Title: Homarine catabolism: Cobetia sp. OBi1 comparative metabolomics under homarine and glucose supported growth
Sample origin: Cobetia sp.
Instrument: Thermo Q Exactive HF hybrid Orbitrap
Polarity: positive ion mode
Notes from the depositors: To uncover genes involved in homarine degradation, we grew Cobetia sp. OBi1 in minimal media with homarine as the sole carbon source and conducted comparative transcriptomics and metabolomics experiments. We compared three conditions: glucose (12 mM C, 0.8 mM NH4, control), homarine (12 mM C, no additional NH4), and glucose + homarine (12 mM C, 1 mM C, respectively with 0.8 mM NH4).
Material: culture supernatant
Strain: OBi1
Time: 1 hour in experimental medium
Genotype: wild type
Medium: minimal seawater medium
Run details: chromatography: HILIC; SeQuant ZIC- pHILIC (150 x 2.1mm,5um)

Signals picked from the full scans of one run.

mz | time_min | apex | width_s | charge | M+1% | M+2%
142.638 | 9.40 | 1.0e5 | 14 | - | - | -
143.527 | 9.40 | 9.3e4 | 14 | - | - | -
167.155 | 9.40 | 5.7e4 | 168 | - | - | -
294.952 | 9.40 | 4.5e4 | 21 | - | - | -
236.074 | 9.40 | 4.4e4 | 83 | - | - | -
246.243 | 9.40 | 3.2e4 | 9 | - | - | -
302.115 | 9.43 | 1.4e5 | 73 | - | - | -
263.084 | 9.43 | 9.5e4 | 94 | - | - | -
143.208 | 9.43 | 4.9e4 | 18 | - | - | -
102.056 | 9.43 | 3.2e4 | 8 | - | - | -
89.108 | 9.45 | 1.1e5 | 143 | - | - | -
244.264 | 9.45 | 3.2e4 | 8 | - | - | -
101.072 | 9.46 | 1.5e5 | 32 | - | - | -
261.121 | 9.46 | 7.0e4 | 150 | - | - | -
105.045 | 9.46 | 6.9e4 | 79 | - | - | -
244.061 | 9.46 | 6.7e4 | 14 | - | - | -
227.376 | 9.46 | 6.2e4 | 13 | - | - | -
106.053 | 9.46 | 5.4e4 | 12 | - | - | -
240.104 | 9.46 | 4.8e4 | 22 | - | - | -
432.239 | 9.46 | 3.7e4 | 51 | - | - | -
95.086 | 9.46 | 3.3e4 | 53 | - | - | -
216.096 | 9.46 | 2.7e4 | 4 | - | - | -
203.103 | 9.48 | 7.5e4 | 17 | - | - | -
98.084 | 9.48 | 5.8e4 | 15 | - | - | -
102.034 | 9.48 | 4.5e4 | 18 | - | - | -
171.074 | 9.49 | 7.7e4 | 17 | - | - | -
411.990 | 9.49 | 6.7e4 | 13 | - | - | -
223.039 | 9.49 | 6.7e4 | 8 | - | - | -
241.117 | 9.49 | 6.0e4 | 8 | - | - | -
144.139 | 9.49 | 5.6e4 | 108 | - | - | -
213.094 | 9.49 | 3.2e4 | 10 | - | - | -
68.050 | 9.51 | 9.4e4 | 18 | - | - | -
316.189 | 9.51 | 3.9e4 | 25 | - | - | -
141.114 | 9.51 | 3.1e4 | 13 | - | - | -
227.373 | 9.53 | 4.4e4 | 8 | - | - | -
450.194 | 9.53 | 4.2e4 | 14 | - | - | -
270.149 | 9.53 | 3.9e4 | 47 | - | - | -
91.042 | 9.53 | 3.1e4 | 10 | - | - | -
129.041 | 9.54 | 5.1e4 | 12 | - | - | -
412.110 | 9.54 | 3.0e4 | 10 | - | - | -
140.038 | 9.54 | 2.4e4 | 56 | - | - | -
84.081 | 9.54 | 2.1e4 | 17 | - | - | -
248.030 | 9.56 | 7.2e4 | 12 | - | - | -
102.056 | 9.56 | 4.3e4 | 17 | - | - | -
229.119 | 9.56 | 3.9e4 | 12 | - | - | -
415.212 | 9.56 | 3.7e4 | 14 | - | - | -
211.170 | 9.56 | 2.4e4 | 36 | - | - | -
152.029 | 9.57 | 1.3e5 | 17 | - | - | -
270.013 | 9.57 | 6.6e4 | 11 | - | - | -
189.124 | 9.57 | 4.3e4 | 9 | - | - | -
124.076 | 9.57 | 2.9e4 | 29 | - | - | -
186.186 | 9.57 | 2.7e4 | 71 | - | - | -
420.333 | 9.57 | 2.6e4 | 34 | - | - | -
107.071 | 9.57 | 2.5e4 | 59 | - | - | -
99.092 | 9.57 | 2.4e4 | 22 | - | - | -
158.154 | 9.59 | 1.1e5 | 48 | - | - | -
174.011 | 9.59 | 1.0e5 | 15 | - | - | -
151.062 | 9.59 | 9.5e4 | 12 | - | - | -
124.041 | 9.59 | 9.2e4 | 5 | - | - | -
128.057 | 9.59 | 5.2e4 | 9 | - | - | -
249.103 | 9.59 | 4.0e4 | 5 | - | - | -
472.177 | 9.59 | 3.7e4 | 28 | - | - | -
235.081 | 9.59 | 3.4e4 | 49 | - | - | -
142.087 | 9.59 | 3.3e4 | 8 | - | - | -
172.097 | 9.59 | 2.3e4 | 36 | - | - | -
160.108 | 9.59 | 2.1e4 | 11 | - | - | -
262.092 | 9.60 | 1.2e5 | 213 | - | - | -
369.135 | 9.60 | 3.0e4 | 38 | - | - | -
375.938 | 9.60 | 2.9e4 | 11 | - | - | -
65.027 | 9.60 | 2.7e4 | 33 | - | - | -
266.100 | 9.60 | 2.6e4 | 10 | - | - | -
343.174 | 9.60 | 1.9e4 | 5 | - | - | -
310.045 | 9.62 | 2.3e4 | 12 | - | - | -
120.066 | 9.64 | 1.4e5 | 8 | - | - | -
357.099 | 9.64 | 3.3e4 | 70 | - | - | -
208.935 | 9.64 | 2.9e4 | 32 | - | - | -
100.040 | 9.64 | 2.4e4 | 58 | - | - | -
286.249 | 9.64 | 2.0e4 | 20 | - | - | -
244.264 | 9.64 | 2.0e4 | 70 | - | - | -
126.103 | 9.64 | 1.8e4 | 17 | - | - | -
205.061 | 9.65 | 5.2e4 | 11 | - | - | -
148.087 | 9.65 | 2.8e4 | 10 | - | - | -
388.212 | 9.65 | 2.6e4 | 7 | - | - | -
148.112 | 9.65 | 2.4e4 | 6 | - | - | -
339.182 | 9.65 | 2.1e4 | 18 | - | - | -
167.093 | 9.65 | 1.8e4 | 8 | - | - | -
268.155 | 9.67 | 2.6e4 | 25 | - | - | -
196.061 | 9.67 | 1.7e4 | 9 | - | - | -
162.113 | 9.68 | 4.0e4 | 14 | - | - | -
314.147 | 9.68 | 2.5e4 | 17 | - | - | -
97.065 | 9.68 | 2.5e4 | 31 | - | - | -
134.072 | 9.68 | 2.1e4 | 20 | - | - | -
153.091 | 9.68 | 2.0e4 | 17 | - | - | -
187.127 | 9.68 | 1.9e4 | 9 | - | - | -
107.090 | 9.70 | 7.0e4 | 22 | - | - | -
100.051 | 9.70 | 1.9e4 | 5 | - | - | -
216.980 | 9.70 | 1.8e4 | 10 | - | - | -
128.057 | 9.71 | 7.6e4 | 16 | - | - | -
119.061 | 9.71 | 2.4e4 | 15 | - | - | -
122.548 | 9.71 | 2.3e4 | 16 | - | - | -
129.139 | 9.71 | 2.2e4 | 9 | - | - | -
227.372 | 9.71 | 1.8e4 | 14 | - | - | -
398.041 | 9.71 | 1.7e4 | 8 | - | - | -
187.144 | 9.73 | 8.4e4 | 77 | - | - | -
199.127 | 9.73 | 3.9e4 | 15 | - | - | -
230.140 | 9.73 | 2.1e4 | 39 | - | - | -
140.127 | 9.74 | 2.3e4 | 7 | - | - | -
129.103 | 9.76 | 2.0e4 | 24 | - | - | -
127.062 | 9.76 | 1.8e4 | 9 | - | - | -
112.040 | 9.78 | 2.4e4 | 29 | - | - | -
436.343 | 9.78 | 2.1e4 | 64 | - | - | -
219.048 | 9.79 | 3.3e4 | 51 | - | - | -
102.128 | 9.81 | 7.2e4 | 205 | - | - | -
178.058 | 9.81 | 3.5e4 | 110 | - | - | -
166.050 | 9.81 | 2.2e4 | 14 | - | - | -
144.102 | 9.81 | 2.2e4 | 21 | - | - | -
126.078 | 9.81 | 2.2e4 | 19 | - | - | -
160.134 | 9.81 | 2.1e4 | 14 | - | - | -
193.134 | 9.81 | 1.8e4 | 16 | - | - | -
127.123 | 9.81 | 1.8e4 | 10 | - | - | -
198.124 | 9.82 | 2.6e4 | 29 | - | - | -
72.045 | 9.82 | 2.5e4 | 14 | - | - | -
109.102 | 9.82 | 2.5e4 | 26 | - | - | -
258.040 | 9.82 | 2.4e4 | 7 | - | - | -
160.097 | 9.82 | 1.8e4 | 15 | - | - | -
242.045 | 9.84 | 5.4e4 | 11 | - | - | -
220.134 | 9.84 | 4.5e4 | 110 | - | - | -
104.037 | 9.84 | 2.9e4 | 23 | - | - | -
356.881 | 9.84 | 2.6e4 | 50 | - | - | -
92.071 | 9.84 | 2.5e4 | 24 | - | - | -
213.094 | 9.84 | 1.7e4 | 9 | - | - | -
148.061 | 9.85 | 1.9e4 | 15 | - | - | -
140.034 | 9.87 | 4.3e4 | 19 | - | - | -
142.080 | 9.87 | 3.6e4 | 11 | - | - | -
133.064 | 9.87 | 2.1e4 | 93 | - | - | -
126.055 | 9.87 | 2.1e4 | 42 | - | - | -
111.040 | 9.87 | 2.0e4 | 23 | - | - | -
177.051 | 9.87 | 1.8e4 | 18 | - | - | -
413.988 | 9.88 | 2.1e4 | 61 | - | - | -
247.166 | 9.88 | 1.9e4 | 24 | - | - | -
282.031 | 9.88 | 1.9e4 | 16 | - | - | -
231.077 | 9.88 | 1.8e4 | 35 | - | - | -
475.298 | 9.90 | 1.8e4 | 10 | - | - | -
234.040 | 9.91 | 2.8e4 | 17 | - | - | -
191.111 | 9.91 | 2.6e4 | 87 | - | - | -
230.064 | 9.91 | 2.6e4 | 12 | - | - | -
119.061 | 9.91 | 2.2e4 | 26 | - | - | -
137.108 | 9.91 | 2.0e4 | 92 | - | - | -
144.081 | 9.91 | 1.9e4 | 6 | - | - | -
138.103 | 9.93 | 2.0e4 | 60 | - | - | -
398.041 | 9.93 | 1.8e4 | 15 | - | - | -
355.935 | 9.96 | 3.6e4 | 66 | - | - | -
142.080 | 9.96 | 2.8e4 | 11 | - | - | -
215.103 | 9.96 | 2.2e4 | 11 | - | - | -
202.144 | 9.96 | 1.8e4 | 7 | - | - | -
153.077 | 9.96 | 1.7e4 | 40 | - | - | -
107.050 | 9.98 | 1.0e5 | 37 | - | - | -
179.064 | 9.98 | 1.8e4 | 24 | - | - | -
128.071 | 10.01 | 2.7e4 | 20 | - | - | -
182.048 | 10.01 | 2.5e4 | 21 | - | - | -
177.114 | 10.01 | 1.8e4 | 22 | - | - | -
87.064 | 10.01 | 1.7e4 | 58 | - | - | -
218.045 | 10.02 | 1.2e5 | 30 | - | - | -
146.081 | 10.02 | 9.1e4 | 15 | - | - | -
352.909 | 10.02 | 3.0e4 | 58 | - | - | -
310.045 | 10.02 | 2.9e4 | 65 | - | - | -
162.076 | 10.02 | 2.4e4 | 21 | - | - | -
169.002 | 10.02 | 2.1e4 | 21 | - | - | -
494.159 | 10.02 | 1.8e4 | 14 | - | - | -
233.056 | 10.04 | 3.9e4 | 15 | - | - | -
78.956 | 10.05 | 1.9e4 | 59 | - | - | -
67.030 | 10.05 | 1.7e4 | 7 | - | - | -
124.041 | 10.07 | 4.9e4 | 30 | - | - | -
131.082 | 10.07 | 4.4e4 | 40 | - | - | -
244.061 | 10.07 | 4.0e4 | 24 | - | - | -
299.044 | 10.07 | 3.5e4 | 64 | - | - | -
299.155 | 10.07 | 2.1e4 | 7 | - | - | -
294.207 | 10.07 | 1.8e4 | 21 | - | - | -
199.054 | 10.07 | 1.8e4 | 27 | - | - | -
187.127 | 10.07 | 1.7e4 | 19 | - | - | -
227.369 | 10.07 | 1.7e4 | 24 | - | - | -
134.081 | 10.09 | 6.3e4 | 20 | - | - | -
204.124 | 10.09 | 4.3e4 | 20 | - | - | -
199.127 | 10.09 | 2.2e4 | 15 | - | - | -
137.984 | 10.09 | 1.9e4 | 12 | - | - | -
114.055 | 10.09 | 1.8e4 | 11 | - | - | -
273.127 | 10.10 | 2.3e4 | 55 | - | - | -
221.017 | 10.12 | 2.0e4 | 45 | - | - | -
61.062 | 10.12 | 1.9e4 | 18 | - | - | -
205.069 | 10.13 | 6.6e4 | 19 | - | - | -
111.040 | 10.13 | 2.4e4 | 30 | - | - | -
153.091 | 10.13 | 1.9e4 | 36 | - | - | -
101.080 | 10.13 | 1.8e4 | 29 | - | - | -
112.096 | 10.15 | 2.3e4 | 62 | - | - | -
205.061 | 10.15 | 2.2e4 | 14 | - | - | -
151.098 | 10.15 | 2.2e4 | 159 | - | - | -
371.327 | 10.16 | 2.1e4 | 51 | - | - | -
130.061 | 10.16 | 1.9e4 | 15 | - | - | -
126.103 | 10.16 | 1.8e4 | 7 | - | - | -
147.081 | 10.16 | 1.8e4 | 8 | - | - | -
242.105 | 10.18 | 2.5e4 | 50 | - | - | -
189.114 | 10.18 | 1.9e4 | 38 | - | - | -
144.102 | 10.19 | 2.1e4 | 48 | - | - | -
127.062 | 10.19 | 1.9e4 | 7 | - | - | -
159.149 | 10.19 | 1.9e4 | 11 | - | - | -
511.069 | 10.19 | 1.7e4 | 15 | - | - | -
194.045 | 10.21 | 4.9e4 | 21 | - | - | -
196.108 | 10.24 | 6.7e4 | 5 | - | - | -
335.979 | 10.24 | 3.0e4 | 22 | - | - | -
125.091 | 10.24 | 2.6e4 | 52 | - | - | -
188.129 | 10.24 | 1.8e4 | 28 | - | - | -
113.046 | 10.26 | 1.9e4 | 25 | - | - | -
246.243 | 10.30 | 2.0e4 | 24 | - | - | -
346.198 | 10.32 | 3.1e4 | 14 | - | - | -
147.056 | 10.32 | 2.4e4 | 109 | - | - | -
399.892 | 10.32 | 2.2e4 | 8 | - | - | -
294.207 | 10.32 | 1.8e4 | 15 | - | - | -
234.040 | 10.32 | 1.8e4 | 16 | - | - | -
97.992 | 10.33 | 1.6e5 | 75 | - | - | -
272.970 | 10.33 | 1.2e5 | 248 | - | - | -
210.998 | 10.33 | 4.4e4 | 14 | - | - | -
299.155 | 10.33 | 2.1e4 | 34 | - | - | -
167.093 | 10.33 | 1.7e4 | 16 | - | - | -
139.059 | 10.35 | 3.4e4 | 8 | - | - | -
128.057 | 10.35 | 1.9e4 | 27 | - | - | -
93.074 | 10.37 | 1.4e5 | 3 | - | - | -
478.866 | 10.37 | 2.5e4 | 60 | - | - | -
291.069 | 10.37 | 2.2e4 | 10 | - | - | -
126.103 | 10.37 | 1.9e4 | 18 | - | - | -
167.107 | 10.37 | 1.7e4 | 10 | - | - | -
155.043 | 10.37 | 1.7e4 | 24 | - | - | -
94.042 | 10.38 | 2.9e4 | 30 | - | - | -
240.104 | 10.38 | 2.5e4 | 9 | - | - | -
121.029 | 10.38 | 2.2e4 | 108 | - | - | -
158.071 | 10.38 | 2.1e4 | 37 | - | - | -
130.061 | 10.38 | 1.7e4 | 28 | - | - | -
133.061 | 10.40 | 3.3e4 | 44 | - | - | -
122.007 | 10.40 | 1.7e4 | 54 | - | - | -
283.070 | 10.41 | 1.4e5 | 171 | - | - | -
203.139 | 10.41 | 8.9e4 | 15 | - | - | -
173.129 | 10.41 | 4.7e4 | 26 | - | - | -
179.056 | 10.41 | 3.1e4 | 42 | - | - | -
234.134 | 10.41 | 1.9e4 | 17 | - | - | -
130.050 | 10.43 | 1.5e5 | 4 | - | - | -
166.050 | 10.43 | 2.1e4 | 34 | - | - | -
340.268 | 10.43 | 2.1e4 | 19 | - | - | -
371.093 | 10.43 | 1.9e4 | 8 | - | - | -
536.166 | 10.43 | 1.9e4 | 77 | - | - | -
63.064 | 10.44 | 3.5e4 | 76 | - | - | -
300.977 | 10.44 | 1.8e4 | 9 | - | - | -
154.087 | 10.44 | 1.7e4 | 31 | - | - | -
216.095 | 10.46 | 2.7e4 | 27 | - | - | -
120.056 | 10.46 | 2.4e4 | 55 | - | - | -
401.888 | 10.46 | 2.0e4 | 6 | - | - | -
156.139 | 10.46 | 1.9e4 | 15 | - | - | -
193.095 | 10.49 | 2.4e4 | 57 | - | - | -
137.037 | 10.49 | 1.9e4 | 8 | - | - | -
187.127 | 10.52 | 1.8e4 | 23 | - | - | -
355.369 | 10.52 | 1.7e4 | 8 | - | - | -
140.037 | 10.54 | 1.9e4 | 8 | - | - | -
137.038 | 10.55 | 3.6e4 | 8 | - | - | -
112.072 | 10.55 | 3.5e4 | 35 | - | - | -
126.092 | 10.55 | 1.9e4 | 14 | - | - | -
197.097 | 10.57 | 2.9e4 | 18 | - | - | -
153.077 | 10.57 | 2.0e4 | 109 | - | - | -
210.197 | 10.59 | 2.8e4 | 41 | - | - | -
379.165 | 10.59 | 1.7e4 | 8 | - | - | -
343.055 | 10.62 | 7.2e4 | 18 | - | - | -
171.051 | 10.62 | 3.7e4 | 19 | - | - | -
65.027 | 10.63 | 2.2e4 | 47 | - | - | -
259.033 | 10.65 | 2.8e4 | 13 | - | - | -
331.173 | 10.65 | 2.2e4 | 11 | - | - | -
144.066 | 10.66 | 1.4e5 | 16 | - | - | -
156.077 | 10.66 | 1.2e5 | 64 | - | - | -
132.066 | 10.66 | 3.3e4 | 19 | - | - | -
385.176 | 10.66 | 2.8e4 | 11 | - | - | -
213.074 | 10.66 | 2.3e4 | 13 | - | - | -
242.106 | 10.66 | 2.0e4 | 24 | - | - | -
371.093 | 10.66 | 1.9e4 | 15 | - | - | -
391.012 | 10.68 | 3.0e4 | 19 | - | - | -
240.104 | 10.68 | 2.1e4 | 7 | - | - | -
467.092 | 10.68 | 1.7e4 | 7 | - | - | -
453.016 | 10.69 | 1.5e5 | 19 | 1 | 16 | -
169.059 | 10.69 | 8.3e4 | 21 | - | - | -
134.101 | 10.69 | 5.6e4 | 17 | - | - | -
171.077 | 10.69 | 5.1e4 | 18 | - | - | -
184.170 | 10.69 | 3.9e4 | 108 | - | - | -
705.105 | 10.69 | 3.1e4 | 16 | - | - | -
137.038 | 10.69 | 2.7e4 | 7 | - | - | -
592.158 | 10.69 | 2.1e4 | 13 | - | - | -
412.994 | 10.69 | 1.9e4 | 12 | - | - | -
352.059 | 10.71 | 9.8e4 | 19 | - | - | -
564.144 | 10.71 | 3.0e4 | 15 | - | - | -
141.114 | 10.71 | 2.1e4 | 15 | - | - | -
140.127 | 10.71 | 1.8e4 | 6 | - | - | -
355.061 | 10.72 | 5.8e4 | 19 | - | - | -
167.093 | 10.72 | 1.9e4 | 28 | - | - | -
81.045 | 10.74 | 1.1e5 | 55 | - | - | -
416.052 | 10.74 | 2.5e4 | 20 | - | - | -
84.064 | 10.76 | 1.6e5 | 115 | - | - | -
591.155 | 10.76 | 6.2e4 | 19 | - | - | -
509.011 | 10.76 | 5.6e4 | 19 | - | - | -
84.058 | 10.76 | 4.1e4 | 56 | - | - | -
474.998 | 10.76 | 3.2e4 | 26 | - | - | -
137.071 | 10.76 | 2.3e4 | 58 | - | - | -
669.132 | 10.76 | 2.2e4 | 16 | - | - | -
556.989 | 10.76 | 2.2e4 | 17 | - | - | -
376.042 | 10.77 | 4.0e4 | 22 | - | - | -
141.047 | 10.79 | 1.3e5 | 26 | - | - | -
397.020 | 10.79 | 7.3e4 | 22 | - | - | -
120.066 | 10.79 | 6.7e4 | 19 | - | - | -
122.548 | 10.79 | 2.7e4 | 31 | - | - | -
613.136 | 10.79 | 2.0e4 | 15 | - | - | -
134.072 | 10.80 | 1.8e4 | 31 | - | - | -
80.050 | 10.82 | 1.0e5 | 183 | - | - | -
96.056 | 10.82 | 9.7e4 | 14 | - | - | -
69.046 | 10.82 | 7.7e4 | 18 | - | - | -
86.097 | 10.82 | 4.0e4 | 6 | - | - | -
126.078 | 10.82 | 3.3e4 | 15 | - | - | -
144.081 | 10.82 | 2.9e4 | 26 | - | - | -
357.202 | 10.82 | 2.7e4 | 14 | - | - | -
134.097 | 10.82 | 2.2e4 | 6 | - | - | -
108.045 | 10.82 | 2.2e4 | 23 | - | - | -
105.070 | 10.82 | 1.8e4 | 6 | - | - | -
120.081 | 10.82 | 1.7e4 | 4 | - | - | -
259.148 | 10.83 | 7.8e4 | 35 | 1 | 24 | -
120.056 | 10.83 | 5.9e4 | 12 | - | - | -
85.052 | 10.83 | 4.3e4 | 6 | - | - | -
189.087 | 10.83 | 3.3e4 | 18 | - | - | -
113.046 | 10.83 | 2.8e4 | 18 | - | - | -
97.051 | 10.83 | 2.8e4 | 12 | - | - | -
140.144 | 10.83 | 2.3e4 | 77 | - | - | -
128.107 | 10.83 | 2.3e4 | 87 | - | - | -
164.137 | 10.83 | 2.3e4 | 151 | - | - | -
193.095 | 10.83 | 2.1e4 | 43 | - | - | -
220.170 | 10.83 | 1.9e4 | 32 | - | - | -
125.038 | 10.85 | 5.9e4 | 48 | - | - | -
143.155 | 10.85 | 4.2e4 | 143 | - | - | -
352.909 | 10.85 | 2.9e4 | 75 | - | - | -
281.030 | 10.85 | 1.9e4 | 10 | - | - | -
294.207 | 10.85 | 1.8e4 | 17 | - | - | -
382.131 | 10.86 | 1.6e5 | 156 | - | - | -
298.163 | 10.86 | 5.9e4 | 74 | - | - | -
227.363 | 10.86 | 2.3e4 | 59 | - | - | -
371.327 | 10.86 | 2.2e4 | 19 | - | - | -
99.092 | 10.86 | 2.0e4 | 106 | - | - | -
437.044 | 10.86 | 2.0e4 | 9 | - | - | -
75.094 | 10.86 | 1.7e4 | 49 | - | - | -
212.074 | 10.88 | 9.8e4 | 27 | - | - | -
473.265 | 10.88 | 3.4e4 | 114 | - | - | -
71.050 | 10.88 | 2.3e4 | 66 | - | - | -
352.260 | 10.88 | 2.3e4 | 67 | - | - | -
126.055 | 10.88 | 2.2e4 | 11 | - | - | -
183.040 | 10.88 | 2.1e4 | 18 | - | - | -
182.045 | 10.88 | 2.1e4 | 22 | - | - | -
187.127 | 10.88 | 2.0e4 | 31 | - | - | -
70.041 | 10.88 | 2.0e4 | 20 | - | - | -
158.081 | 10.88 | 1.9e4 | 84 | - | - | -
413.988 | 10.89 | 2.3e4 | 39 | - | - | -
241.004 | 10.89 | 1.8e4 | 33 | - | - | -
75.101 | 10.91 | 1.6e5 | 7 | - | - | -
216.096 | 10.91 | 3.2e4 | 28 | - | - | -
211.170 | 10.91 | 1.8e4 | 8 | - | - | -
239.064 | 10.92 | 7.9e4 | 14 | - | - | -
176.092 | 10.92 | 3.8e4 | 17 | - | - | -
77.039 | 10.92 | 2.4e4 | 34 | - | - | -
162.076 | 10.92 | 2.2e4 | 11 | - | - | -
217.082 | 10.94 | 1.5e5 | 16 | - | - | -
203.053 | 10.94 | 1.2e5 | 12 | - | - | -
159.031 | 10.94 | 2.9e4 | 32 | - | - | -
244.080 | 10.94 | 1.9e4 | 6 | - | - | -
240.104 | 10.96 | 2.2e4 | 8 | - | - | -
150.103 | 10.96 | 2.1e4 | 210 | - | - | -
231.077 | 10.96 | 2.0e4 | 21 | - | - | -
156.139 | 10.96 | 1.9e4 | 15 | - | - | -
166.050 | 10.96 | 1.7e4 | 17 | - | - | -
247.166 | 10.96 | 1.7e4 | 7 | - | - | -
132.077 | 10.97 | 5.9e4 | 18 | - | - | -
233.112 | 10.97 | 4.6e4 | 36 | - | - | -
216.095 | 10.97 | 3.5e4 | 24 | - | - | -
92.071 | 10.97 | 2.4e4 | 49 | - | - | -
138.103 | 10.97 | 2.1e4 | 86 | - | - | -
227.212 | 10.97 | 1.8e4 | 6 | - | - | -
252.145 | 10.99 | 7.4e4 | 145 | - | - | -
179.064 | 10.99 | 2.2e4 | 56 | - | - | -
164.971 | 10.99 | 1.8e4 | 8 | - | - | -
209.154 | 10.99 | 1.8e4 | 63 | - | - | -
159.113 | 11.00 | 3.3e4 | 33 | - | - | -
299.044 | 11.00 | 2.6e4 | 43 | - | - | -
429.017 | 11.00 | 2.1e4 | 107 | - | - | -
536.166 | 11.00 | 2.0e4 | 26 | - | - | -
151.087 | 11.02 | 2.3e4 | 108 | - | - | -
157.029 | 11.02 | 2.0e4 | 31 | - | - | -
168.029 | 11.02 | 2.0e4 | 19 | - | - | -
221.017 | 11.02 | 2.0e4 | 13 | - | - | -
139.059 | 11.03 | 3.0e4 | 37 | - | - | -
452.882 | 11.03 | 2.1e4 | 68 | - | - | -
277.054 | 11.03 | 1.9e4 | 7 | - | - | -
109.102 | 11.03 | 1.9e4 | 21 | - | - | -
108.056 | 11.03 | 1.8e4 | 13 | - | - | -
